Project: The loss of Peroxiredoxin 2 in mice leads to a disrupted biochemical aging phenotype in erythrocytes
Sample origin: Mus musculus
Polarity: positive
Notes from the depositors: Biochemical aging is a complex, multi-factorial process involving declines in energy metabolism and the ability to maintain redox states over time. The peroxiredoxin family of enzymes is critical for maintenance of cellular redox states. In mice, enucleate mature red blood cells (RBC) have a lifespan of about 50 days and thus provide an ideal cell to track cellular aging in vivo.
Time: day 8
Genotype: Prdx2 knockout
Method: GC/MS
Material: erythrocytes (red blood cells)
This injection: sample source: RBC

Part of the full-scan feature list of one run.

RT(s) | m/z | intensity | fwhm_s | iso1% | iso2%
884 | 57.1 | 5.2e6 | 2 | 4 | 7
884 | 55.1 | 4.7e6 | 1 | - | -
884 | 353.3 | 4.5e6 | 1 | 25 | 7
884 | 107.1 | 4.5e6 | 1 | - | -
884 | 145.2 | 4.3e6 | 1 | - | -
884 | 69.1 | 4.3e6 | 1 | - | -
884 | 81.1 | 3.9e6 | 2 | - | -
884 | 105.1 | 3.7e6 | 1 | - | -
884 | 71.1 | 3.7e6 | 2 | - | -
884 | 328.4 | 3.4e6 | 1 | - | -
884 | 133.1 | 3.3e6 | 1 | - | -
884 | 109.1 | 3.3e6 | 2 | - | -
884 | 120.2 | 3.2e6 | 1 | - | -
884 | 147.1 | 3.1e6 | 2 | - | -
884 | 159.2 | 2.9e6 | 1 | - | -
884 | 67.1 | 2.9e6 | 1 | - | -
884 | 91.1 | 2.9e6 | 1 | - | -
884 | 79.0 | 2.8e6 | 1 | - | -
884 | 143.1 | 2.6e6 | 1 | - | -
884 | 161.2 | 2.6e6 | 1 | - | -
884 | 247.3 | 2.5e6 | 1 | 19 | 7
884 | 135.1 | 2.5e6 | 1 | - | -
884 | 213.2 | 2.3e6 | 1 | - | -
884 | 255.3 | 2.2e6 | 1 | 25 | 11
884 | 83.1 | 2.0e6 | 2 | - | -
884 | 458.5 | 2.0e6 | 1 | 37 | 18
884 | 160.2 | 1.9e6 | 1 | - | -
884 | 149.2 | 1.8e6 | 2 | - | -
884 | 146.2 | 1.8e6 | 1 | - | -
884 | 74.1 | 1.8e6 | 2 | - | -
884 | 123.1 | 1.6e6 | 2 | - | -
884 | 327.3 | 1.6e6 | 1 | - | -
884 | 163.2 | 1.6e6 | 2 | - | -
884 | 106.1 | 1.5e6 | 2 | - | -
884 | 275.3 | 1.5e6 | 2 | 25 | 7
884 | 128.1 | 1.4e6 | 1 | - | -
884 | 203.3 | 1.3e6 | 1 | - | -
884 | 132.2 | 1.3e6 | 2 | - | -
884 | 144.2 | 1.3e6 | 1 | - | -
884 | 111.1 | 1.3e6 | 2 | - | -
884 | 173.2 | 1.3e6 | 1 | - | -
884 | 70.2 | 1.2e6 | 1 | - | -
884 | 157.1 | 1.2e6 | 2 | - | -
884 | 108.2 | 1.2e6 | 2 | - | -
884 | 217.2 | 1.2e6 | 1 | - | -
884 | 94.2 | 1.2e6 | 2 | - | -
884 | 118.1 | 1.2e6 | 2 | - | -
884 | 254.8 | 1.1e6 | 2 | - | -
884 | 158.2 | 1.1e6 | 1 | - | -
884 | 148.2 | 1.1e6 | 2 | - | -
884 | 134.2 | 1.1e6 | 2 | - | -
884 | 189.2 | 1.1e6 | 1 | - | -
884 | 443.4 | 1.1e6 | 1 | 39 | 15
884 | 122.2 | 1.0e6 | 2 | - | -
884 | 367.3 | 1.0e6 | 1 | - | -
884 | 233.2 | 1.0e6 | 2 | - | -
884 | 215.3 | 1.0e6 | 1 | - | -
884 | 92.1 | 9.9e5 | 2 | - | -
884 | 127.2 | 9.9e5 | 2 | - | -
884 | 175.2 | 9.8e5 | 1 | - | -
884 | 77.1 | 9.4e5 | 2 | - | -
884 | 326.3 | 9.1e5 | 1 | - | -
884 | 199.2 | 9.0e5 | 1 | - | -
884 | 185.2 | 8.8e5 | 1 | - | -
884 | 201.2 | 8.6e5 | 1 | - | -
884 | 56.2 | 8.4e5 | 2 | - | -
884 | 187.2 | 8.2e5 | 1 | - | -
884 | 80.2 | 8.0e5 | 1 | - | -
884 | 155.1 | 8.0e5 | 1 | - | -
884 | 205.3 | 7.9e5 | 2 | - | -
884 | 171.2 | 7.8e5 | 1 | - | -
884 | 162.2 | 7.6e5 | 2 | - | -
884 | 274.3 | 7.5e5 | 1 | - | -
884 | 259.3 | 7.4e5 | 1 | - | -
884 | 137.2 | 7.3e5 | 2 | - | -
884 | 116.2 | 7.3e5 | 1 | - | -
884 | 214.2 | 7.1e5 | 1 | - | -
884 | 191.2 | 6.8e5 | 2 | - | -
884 | 85.1 | 6.4e5 | 2 | - | -
884 | 206.2 | 6.3e5 | 3 | - | -
884 | 82.2 | 6.2e5 | 2 | - | -
884 | 246.3 | 6.2e5 | 2 | - | -
884 | 174.2 | 6.1e5 | 2 | - | -
884 | 325.1 | 6.1e5 | 2 | - | -
884 | 142.1 | 5.9e5 | 2 | - | -
884 | 301.4 | 5.8e5 | 2 | - | -
884 | 68.1 | 5.6e5 | 2 | - | -
884 | 245.3 | 5.6e5 | 1 | - | -
884 | 181.2 | 5.5e5 | 2 | - | -
884 | 273.3 | 5.5e5 | 1 | - | -
884 | 169.2 | 5.3e5 | 1 | - | -
884 | 200.2 | 5.2e5 | 1 | - | -
884 | 229.3 | 5.2e5 | 1 | - | -
884 | 216.3 | 5.1e5 | 1 | - | -
884 | 156.2 | 4.9e5 | 1 | - | -
884 | 197.2 | 4.8e5 | 1 | - | -
884 | 227.3 | 4.8e5 | 1 | - | -
884 | 188.3 | 4.6e5 | 1 | - | -
884 | 228.2 | 4.5e5 | 1 | - | -
884 | 53.2 | 4.2e5 | 1 | - | -
884 | 104.1 | 3.8e5 | 2 | - | -
884 | 103.1 | 3.8e5 | 2 | - | -
884 | 186.2 | 3.7e5 | 1 | - | -
884 | 182.3 | 3.6e5 | 2 | - | -
884 | 198.2 | 3.5e5 | 1 | - | -
884 | 209.1 | 3.4e5 | 52 | - | -
884 | 339.3 | 3.4e5 | 2 | - | -
884 | 457.5 | 3.4e5 | 1 | - | -
884 | 313.3 | 3.4e5 | 1 | - | -
884 | 176.2 | 3.4e5 | 2 | - | -
884 | 170.2 | 3.3e5 | 1 | - | -
884 | 340.3 | 3.3e5 | 2 | - | -
884 | 196.1 | 3.2e5 | 1 | - | -
884 | 211.3 | 3.1e5 | 2 | - | -
884 | 231.2 | 3.0e5 | 1 | - | -
884 | 311.3 | 3.0e5 | 1 | - | -
884 | 93.1 | 3.8e6 | 1 | - | -
884 | 117.1 | 2.4e6 | 1 | - | -
884 | 115.1 | 6.7e5 | 1 | - | -
884 | 212.3 | 5.5e5 | 2 | - | -
884 | 172.3 | 5.1e5 | 2 | - | -
884 | 78.1 | 4.9e5 | 2 | - | -
884 | 90.2 | 4.4e5 | 1 | - | -
884 | 101.0 | 4.0e5 | 1 | - | -
884 | 366.3 | 4.0e5 | 2 | - | -
884 | 141.1 | 3.7e5 | 2 | - | -
884 | 61.1 | 3.7e5 | 2 | - | -
884 | 283.2 | 3.6e5 | 2 | - | -
884 | 182.2 | 3.4e5 | 2 | - | -
884 | 184.2 | 3.2e5 | 1 | - | -
884 | 254.2 | 3.2e5 | 2 | - | -
884 | 183.2 | 3.0e5 | 2 | - | -
891 | 206.5 | 4.5e5 | 1 | - | -
896 | 206.4 | 4.4e5 | 3 | - | -
901 | 341.1 | 5.5e5 | 35 | - | -
904 | 206.5 | 4.8e5 | 2 | - | -
913 | 206.5 | 5.3e5 | 4 | - | -
923 | 72.4 | 2.9e5 | 1 | - | -
931 | 209.1 | 3.4e5 | 28 | - | -
932 | 282.1 | 3.3e5 | 4 | - | -
947 | 206.4 | 3.8e5 | 3 | - | -
951 | 206.3 | 4.3e5 | 2 | - | -
954 | 206.6 | 6.4e5 | 2 | - | -
956 | 311.3 | 3.1e5 | 3 | - | -
962 | 72.4 | 3.1e5 | 3 | - | -
966 | 341.1 | 4.8e5 | 63 | - | -
982 | 206.2 | 3.7e5 | 1 | - | -
984 | 311.3 | 9.3e5 | 2 | 33 | 11
992 | 206.4 | 5.9e5 | 3 | - | -
994 | 72.5 | 3.3e5 | 2 | - | -
1009 | 193.1 | 3.1e5 | 23 | 24 | -
1010 | 146.8 | 3.3e5 | 2 | - | -
1022 | 206.2 | 3.2e5 | 1 | - | -
1025 | 206.3 | 3.6e5 | 3 | - | -
1047 | 206.2 | 3.3e5 | 3 | - | -
1056 | 206.3 | 4.3e5 | 3 | - | -
1063 | 206.2 | 3.3e5 | 4 | - | -
1067 | 206.3 | 3.7e5 | 2 | - | -
1068 | 280.5 | 3.6e5 | 1 | - | -
1077 | 206.4 | 4.0e5 | 1 | - | -
